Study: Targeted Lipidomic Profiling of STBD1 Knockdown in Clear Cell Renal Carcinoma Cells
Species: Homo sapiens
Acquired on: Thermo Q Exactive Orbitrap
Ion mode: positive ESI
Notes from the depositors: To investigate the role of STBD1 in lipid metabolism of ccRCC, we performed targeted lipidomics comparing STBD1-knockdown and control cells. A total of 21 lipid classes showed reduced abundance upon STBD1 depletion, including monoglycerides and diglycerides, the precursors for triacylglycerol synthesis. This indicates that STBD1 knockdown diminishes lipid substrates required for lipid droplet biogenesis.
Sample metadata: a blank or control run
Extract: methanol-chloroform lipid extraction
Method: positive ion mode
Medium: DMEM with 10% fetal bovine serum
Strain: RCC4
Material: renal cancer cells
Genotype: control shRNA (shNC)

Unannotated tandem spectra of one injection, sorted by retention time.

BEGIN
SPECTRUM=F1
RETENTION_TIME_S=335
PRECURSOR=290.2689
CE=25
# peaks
m=290.2677 h=999
m=242.2483 h=229
m=90.9773 h=94
m=78.9334 h=60
END

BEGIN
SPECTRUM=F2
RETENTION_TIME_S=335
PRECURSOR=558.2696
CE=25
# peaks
m=97.4850 h=999
m=79.1987 h=642
m=92.8838 h=635
m=527.9001 h=595
m=143.4958 h=584
m=83.5522 h=572
m=308.8394 h=567
END

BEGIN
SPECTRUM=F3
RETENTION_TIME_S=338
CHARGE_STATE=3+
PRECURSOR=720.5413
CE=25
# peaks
m=97.4829 h=999
m=175.1330 h=829
m=117.0916 h=827
m=115.0759 h=499
m=1698.4575 h=487
m=1840.6326 h=462
m=482.7265 h=423
m=472.8988 h=407
m=166.1275 h=395
m=184.0733 h=381
m=534.9759 h=373
m=571.8203 h=354
m=156.7990 h=352
m=157.1565 h=331
m=193.1555 h=329
m=280.6173 h=322
m=78.8995 h=322
m=232.2388 h=305
END

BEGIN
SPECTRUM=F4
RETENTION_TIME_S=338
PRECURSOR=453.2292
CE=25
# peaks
m=102.1284 h=999
m=97.4822 h=377
m=316.8716 h=297
m=217.6374 h=223
m=375.5135 h=188
m=114.7194 h=185
m=102.0142 h=181
m=91.7960 h=161
END

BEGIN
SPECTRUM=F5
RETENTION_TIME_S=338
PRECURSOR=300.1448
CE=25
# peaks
m=300.1451 h=999
m=133.0860 h=60
m=212.9662 h=49
END

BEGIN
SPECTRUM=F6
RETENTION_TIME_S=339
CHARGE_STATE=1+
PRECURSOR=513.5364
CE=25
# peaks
m=256.2637 h=999
m=284.2951 h=959
m=513.5366 h=330
END

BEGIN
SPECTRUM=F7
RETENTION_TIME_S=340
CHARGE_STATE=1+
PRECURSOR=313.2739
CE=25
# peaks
m=313.2726 h=999
m=97.4820 h=695
m=244.8712 h=693
m=105.8741 h=462
END

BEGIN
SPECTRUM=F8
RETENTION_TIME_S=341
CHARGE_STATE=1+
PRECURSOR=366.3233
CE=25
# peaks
m=366.3232 h=999
m=97.4841 h=95
m=100.5459 h=46
END

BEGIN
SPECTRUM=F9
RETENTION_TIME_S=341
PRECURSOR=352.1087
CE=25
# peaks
m=102.1283 h=999
m=161.0162 h=93
m=340.7227 h=89
m=312.8759 h=83
m=136.1604 h=82
m=300.0356 h=81
END

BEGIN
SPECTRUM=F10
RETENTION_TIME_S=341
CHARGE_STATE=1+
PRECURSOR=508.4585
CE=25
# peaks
m=89.0602 h=999
m=342.6747 h=662
m=93.0432 h=632
m=253.8372 h=615
END

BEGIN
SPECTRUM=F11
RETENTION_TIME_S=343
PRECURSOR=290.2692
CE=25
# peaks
m=290.2682 h=999
m=242.2477 h=146
m=125.0823 h=60
m=139.8184 h=56
m=231.9209 h=55
END

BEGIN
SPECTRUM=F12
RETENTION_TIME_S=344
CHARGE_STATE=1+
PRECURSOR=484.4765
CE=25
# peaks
m=484.4729 h=999
m=256.2633 h=449
m=255.2321 h=352
m=274.2787 h=37
END
